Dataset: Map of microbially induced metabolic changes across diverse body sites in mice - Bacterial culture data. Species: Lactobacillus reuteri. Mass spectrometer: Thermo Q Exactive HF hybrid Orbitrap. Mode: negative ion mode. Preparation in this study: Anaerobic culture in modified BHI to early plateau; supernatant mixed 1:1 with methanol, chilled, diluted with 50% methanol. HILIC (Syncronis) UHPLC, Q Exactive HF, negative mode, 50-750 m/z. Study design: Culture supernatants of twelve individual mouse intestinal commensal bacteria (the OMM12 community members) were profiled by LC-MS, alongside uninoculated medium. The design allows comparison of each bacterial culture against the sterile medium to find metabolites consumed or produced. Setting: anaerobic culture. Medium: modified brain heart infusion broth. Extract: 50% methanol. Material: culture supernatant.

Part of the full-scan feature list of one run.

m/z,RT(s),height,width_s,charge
360.119,310,3.4e4,4,1
159.029,310,3.2e4,7,-
390.165,310,3.2e4,4,1
445.153,310,3.0e4,4,-
311.079,310,2.5e4,4,1
338.098,310,2.1e4,4,-
422.155,310,1.5e4,4,-
435.943,310,1.4e4,4,-
441.233,310,1.3e4,5,-
437.940,310,1.1e4,4,-
186.040,310,1.1e4,8,-
142.050,311,5.1e4,14,-
200.056,311,3.1e4,9,-
562.247,311,3.0e4,6,1
260.022,311,2.6e4,4,-
92.929,311,2.0e4,10,-
176.056,311,1.8e4,7,-
495.257,311,1.4e4,4,-
171.831,311,1.3e4,19,-
134.865,311,1.0e5,26,-
159.869,311,3.9e4,7,-
535.184,311,2.7e4,3,-
185.949,311,2.0e4,5,-
290.102,311,1.6e4,8,-
530.236,311,1.5e4,5,-
243.134,311,1.2e4,10,-
519.156,312,9.0e4,4,1
344.090,312,8.9e4,4,1
322.070,312,7.4e4,4,1
295.051,312,6.7e4,4,-
257.113,312,5.8e4,4,-
419.915,312,3.1e4,4,-
89.008,312,3.1e4,4,-
421.912,312,2.9e4,4,-
284.124,312,2.9e4,7,-
406.127,312,2.8e4,4,-
386.986,312,2.6e4,4,-
297.048,312,2.2e4,4,-
404.181,312,2.0e4,4,-
405.004,312,2.0e4,4,-
102.933,312,1.9e4,20,-
318.057,312,1.8e4,4,-
388.117,312,1.8e4,4,-
343.036,312,1.7e4,4,-
215.085,312,1.4e4,4,-
290.033,312,1.1e4,4,-
249.807,313,4.3e4,10,-
358.999,313,2.8e4,4,-
544.180,313,2.5e4,4,-
360.999,313,2.5e4,4,-
260.072,313,2.4e4,4,-
260.074,313,2.4e4,4,-
371.088,313,2.1e4,5,-
317.033,313,2.1e4,4,-
366.072,313,1.6e4,4,-
167.836,314,3.8e4,21,-
483.244,314,1.4e4,9,1
169.834,314,1.3e4,19,-
157.061,314,5.9e4,5,-
182.056,314,1.8e4,6,-
455.213,314,1.8e4,4,-
144.943,315,1.9e4,43,-
455.249,316,1.8e4,5,-
191.931,316,1.1e4,45,-
272.124,316,1.1e4,7,-
342.165,317,7.5e4,5,1
102.948,317,6.4e4,41,-
192.944,317,1.7e4,37,-
185.027,317,1.3e4,11,-
231.097,317,8.7e4,7,1
310.064,317,3.0e4,9,-
310.118,317,1.2e4,4,-
278.069,317,1.1e4,6,-
129.019,318,1.1e5,5,-
85.029,318,4.1e4,5,-
235.925,318,3.8e4,46,-
201.037,318,3.6e4,28,-
89.008,318,2.7e4,6,-
111.008,318,2.4e4,5,-
263.102,319,2.1e4,7,-
383.192,319,1.4e4,5,-
183.029,319,1.1e4,6,-
162.838,320,6.6e4,12,-
136.862,320,6.2e4,25,-
84.990,320,5.7e4,29,-
266.087,320,3.4e4,8,-
226.035,320,2.9e4,7,-
89.008,320,2.9e4,11,-
164.835,320,1.8e4,14,-
256.058,320,1.7e4,7,-
185.844,320,1.6e4,11,-
220.082,320,1.2e4,7,-
346.139,320,9.9e4,4,1
90.933,320,8.1e4,28,-
160.841,320,7.4e4,13,-
254.066,320,3.6e4,6,1
390.165,320,3.0e4,5,-
92.929,320,3.0e4,18,-
183.847,320,2.7e4,11,-
136.894,320,1.8e4,19,-
356.145,320,1.5e4,6,-
441.233,321,8.1e4,6,1
218.066,321,8.1e4,5,1
356.254,321,4.7e4,4,1
190.949,321,4.6e4,35,-
404.181,321,4.1e4,4,1
331.103,321,4.0e4,76,-
180.899,321,2.5e4,30,-
68.014,321,2.4e4,8,-
164.057,321,2.3e4,5,-
305.098,321,2.1e4,7,-
136.909,321,1.3e4,33,-
240.910,321,1.1e4,31,-
332.099,322,4.7e4,74,-
284.098,322,2.9e4,75,-
260.915,322,2.4e4,21,-
129.016,322,1.9e4,36,-
172.985,322,1.4e4,34,-
299.918,322,1.3e4,30,-
224.998,322,1.2e4,25,-
148.918,323,7.1e4,30,-
438.165,323,5.6e4,4,-
398.090,323,5.4e4,23,1
625.300,323,4.4e4,5,1
115.020,323,3.9e4,30,-
374.129,323,3.8e4,31,1
146.982,323,3.1e4,24,-
264.071,323,2.4e4,5,-
188.932,323,2.3e4,40,-
89.008,323,2.2e4,20,-
98.972,323,1.7e4,28,-
430.028,323,1.7e4,16,-
101.980,323,1.3e4,11,-
166.054,323,4.9e4,80,-
469.228,323,3.4e4,4,1
225.087,323,2.8e4,34,-
258.915,323,2.5e4,30,-
135.026,323,1.9e4,10,-
185.949,323,1.7e4,4,-
227.066,323,1.4e4,4,-
273.108,324,9.5e4,6,1
217.082,324,1.9e4,6,-
250.059,324,1.4e4,5,-
304.114,324,1.2e4,6,-
239.139,324,1.2e4,4,-
89.040,325,3.1e4,14,-
415.164,325,1.7e4,5,-
196.072,326,4.9e4,6,-
185.949,326,1.4e4,6,-
514.192,326,1.0e5,3,1
382.100,326,6.3e4,4,1
298.996,326,5.1e4,5,1
283.032,326,4.7e4,5,-
221.053,326,4.4e4,5,-
197.807,326,3.4e4,6,-
595.271,326,3.1e4,3,1
291.097,326,2.9e4,6,-
161.056,326,2.6e4,6,-
195.810,326,2.6e4,5,-
463.179,326,2.5e4,6,-
414.161,326,2.4e4,3,-
269.038,326,2.4e4,6,-
350.090,326,2.3e4,4,-
346.124,326,2.2e4,5,-
498.218,326,2.0e4,3,-
136.861,326,2.0e4,6,-
328.113,326,1.9e4,6,-
293.994,326,1.8e4,5,-
199.804,326,1.7e4,4,-
334.116,326,1.7e4,3,-
282.069,326,1.5e4,6,-
455.070,326,1.5e4,4,-
273.001,326,1.5e4,5,-
260.087,326,1.4e4,6,-
599.219,326,1.3e4,3,-
255.821,326,1.2e4,6,-
172.988,326,1.2e4,9,-
617.253,326,1.2e4,3,-
400.147,326,1.1e4,3,-
421.132,327,8.2e4,4,-
484.177,327,6.7e4,5,1
200.069,327,6.1e4,5,-
311.085,327,5.9e4,5,1
300.996,327,5.8e4,5,-
257.030,327,5.3e4,6,-
345.092,327,4.7e4,9,1
171.040,327,4.3e4,5,-
345.001,327,4.1e4,5,1
326.983,327,3.8e4,5,-
228.798,327,3.0e4,6,-
335.046,327,2.9e4,6,-
306.069,327,2.7e4,6,-
401.130,327,2.6e4,4,-
102.933,327,2.4e4,38,-
302.992,327,2.3e4,5,-
259.027,327,1.8e4,6,-
361.909,327,1.8e4,3,-
560.234,327,1.7e4,3,-
359.912,327,1.7e4,3,-
536.174,327,1.7e4,3,-
258.054,327,1.5e4,6,-
379.134,327,1.4e4,5,-
104.928,327,1.2e4,31,-
89.009,328,2.3e4,9,-
118.050,328,2.2e4,8,-
289.103,328,1.6e4,6,-
629.265,328,1.4e4,4,-
330.111,328,7.4e4,4,1
344.145,328,1.6e4,6,-
268.752,329,9.4e4,6,-
274.056,329,8.2e4,7,1
180.812,329,4.9e4,6,-
272.748,329,3.6e4,6,-
182.810,329,1.5e4,6,-
220.766,330,6.0e4,4,-
180.813,330,4.6e4,6,-
328.150,330,4.3e4,5,1
226.760,330,2.2e4,4,-
204.790,330,1.7e4,4,-
148.904,330,1.1e4,4,-
356.127,330,1.0e5,6,1
305.080,330,6.6e4,4,1
265.043,330,4.8e4,5,-
183.847,330,1.8e4,5,-
290.102,330,1.5e4,7,-
171.029,330,1.5e4,9,-
277.154,331,3.3e4,3,-
369.176,331,1.9e4,5,-
422.137,331,1.2e4,7,-
309.069,332,5.8e4,6,-
89.040,332,2.0e4,14,-
287.087,332,1.1e4,7,-
199.021,333,1.1e5,25,-
87.024,333,3.4e4,3,-
279.088,333,1.8e4,4,-
139.984,333,7.2e4,4,-
222.043,333,2.2e4,5,-
260.022,333,1.6e4,4,-
267.071,333,1.5e4,9,-
449.107,333,1.4e4,3,-
447.121,333,1.2e4,3,-
189.040,333,1.1e4,5,-
105.019,334,1.0e5,2,-
287.123,334,5.0e4,7,1
383.129,334,4.8e4,5,-
196.072,334,4.6e4,6,-
173.008,334,2.6e4,3,-
243.134,334,2.4e4,9,-
566.281,334,2.3e4,2,-
130.050,334,2.3e4,8,-
526.232,334,2.3e4,5,-
270.145,334,2.0e4,5,-
88.988,334,1.9e4,17,-
385.150,334,1.8e4,4,-
311.048,334,1.6e4,6,-
366.090,334,1.5e4,4,-
188.916,334,1.2e4,5,-
425.139,334,1.2e4,3,-
302.098,334,8.6e4,5,1
282.995,334,7.1e4,14,-
438.171,334,6.2e4,4,1
328.123,334,4.4e4,7,-
425.248,334,4.4e4,3,-
183.077,334,3.7e4,11,-
370.138,334,3.6e4,7,-
101.024,334,3.4e4,4,-
284.991,334,3.3e4,7,-
503.212,334,2.9e4,4,-
146.959,334,2.5e4,20,-
87.003,334,2.4e4,6,-
388.171,334,2.3e4,3,-
188.933,334,2.2e4,7,-
321.998,334,2.2e4,11,-
227.139,334,2.2e4,4,-
480.218,334,1.6e4,4,-
250.059,334,1.5e4,5,-
324.080,334,1.4e4,6,-
353.047,334,1.3e4,11,-
443.191,334,1.3e4,4,-
373.007,334,1.1e4,6,-
425.212,334,1.1e4,4,-
182.873,335,4.5e4,9,-
230.959,335,2.1e4,7,-
238.032,335,1.7e4,16,-
323.005,336,5.2e4,11,-
325.006,336,4.1e4,10,-
194.996,336,2.9e4,2,-
371.011,336,2.4e4,7,-
179.879,336,2.1e4,14,-
159.866,336,1.8e4,32,-
413.022,336,1.4e4,9,-
276.949,336,9.3e4,14,-
170.969,336,8.6e4,16,-
240.054,336,7.6e4,18,-
524.316,336,6.5e4,5,1
440.101,336,4.4e4,24,1
316.959,336,3.4e4,13,-
318.959,336,3.0e4,13,-
284.037,336,2.4e4,6,-
337.074,336,2.4e4,7,-
314.108,336,2.2e4,7,-
242.027,336,2.0e4,6,-
372.138,336,2.0e4,9,-
329.001,336,1.9e4,12,-
194.006,336,1.8e4,31,-
279.987,336,1.4e4,7,-
132.030,337,6.7e4,9,-
373.113,337,2.6e4,15,1
375.139,337,2.2e4,4,-
207.067,337,1.6e4,16,-
311.037,337,1.3e4,14,-
322.072,337,1.9e4,43,-
111.020,337,1.7e4,96,-
329.134,337,1.5e4,6,-
327.001,337,1.4e4,8,-
269.005,338,2.9e4,7,-
392.142,338,2.8e4,4,-
184.078,338,1.6e4,10,-
552.238,338,1.5e4,3,-
320.954,338,1.3e4,12,-
190.887,338,1.1e4,11,-
180.876,339,1.1e5,17,1
234.938,339,8.8e4,20,-
307.003,339,7.2e4,13,1
372.095,339,7.1e4,6,-
264.993,339,7.0e4,18,-
181.116,339,5.2e4,6,1
295.063,339,5.1e4,14,-
259.092,339,3.9e4,4,-
278.944,339,3.6e4,13,-
313.008,339,3.1e4,3,-
482.111,339,2.8e4,14,-
179.883,339,2.6e4,14,-
130.929,339,2.5e4,4,-
342.935,339,2.3e4,26,-
227.140,339,1.9e4,11,-
275.993,339,1.8e4,8,-
87.002,339,1.8e4,8,-
82.946,339,1.7e4,5,-
384.946,339,1.6e4,13,-
249.804,339,1.6e4,16,-
390.124,339,1.5e4,14,-
215.016,339,1.4e4,12,-
164.064,339,1.4e4,7,-
417.001,339,1.3e4,4,-
322.977,339,1.3e4,13,-
209.911,339,1.3e4,12,-
110.035,339,1.3e4,35,-
207.050,339,1.3e4,11,-
280.967,339,1.2e4,14,-
190.017,339,9.1e4,6,1
207.912,339,2.6e4,14,-
112.040,339,2.3e4,6,-
466.202,339,1.9e4,3,-
87.013,339,1.8e4,6,-
232.959,339,1.6e4,16,-
315.093,339,1.4e4,4,-
59.013,339,1.1e4,7,-
291.097,341,3.8e4,7,-
453.208,341,1.4e4,3,-
445.217,341,1.2e4,4,-
425.202,341,7.2e4,4,1
263.139,341,5.5e4,4,1
227.936,341,4.7e4,18,-
188.055,341,4.3e4,6,-
236.934,341,3.6e4,20,-
227.049,341,3.3e4,4,-
216.050,341,2.8e4,4,-
368.192,341,2.6e4,4,-
241.043,341,2.4e4,8,-
456.208,341,2.3e4,5,-
370.134,341,1.7e4,4,-
414.197,341,1.6e4,4,-
181.881,341,1.2e4,10,-
157.869,342,4.6e4,30,1
355.134,342,4.1e4,6,-
182.873,342,4.1e4,6,-
376.150,342,3.3e4,4,-
283.053,342,3.1e4,7,-
425.239,342,3.0e4,5,-
162.067,342,2.3e4,40,-
302.925,342,1.3e4,18,-
273.144,342,1.2e4,8,-
127.001,342,6.6e4,31,-
155.045,342,3.5e4,7,-
257.113,342,2.6e4,6,-
263.102,342,2.2e4,5,-
398.155,342,1.3e4,3,-
131.009,342,1.1e4,8,-
86.993,343,1.0e5,8,-
87.024,343,5.1e4,3,-
269.169,343,1.3e4,14,-
328.150,344,9.3e4,5,-
332.124,344,7.2e4,4,1
146.964,344,3.6e4,26,-
340.222,344,1.7e4,4,-
188.933,344,1.6e4,8,-
332.980,344,1.2e4,23,-
156.877,344,1.6e4,23,-
156.873,344,1.3e4,6,-
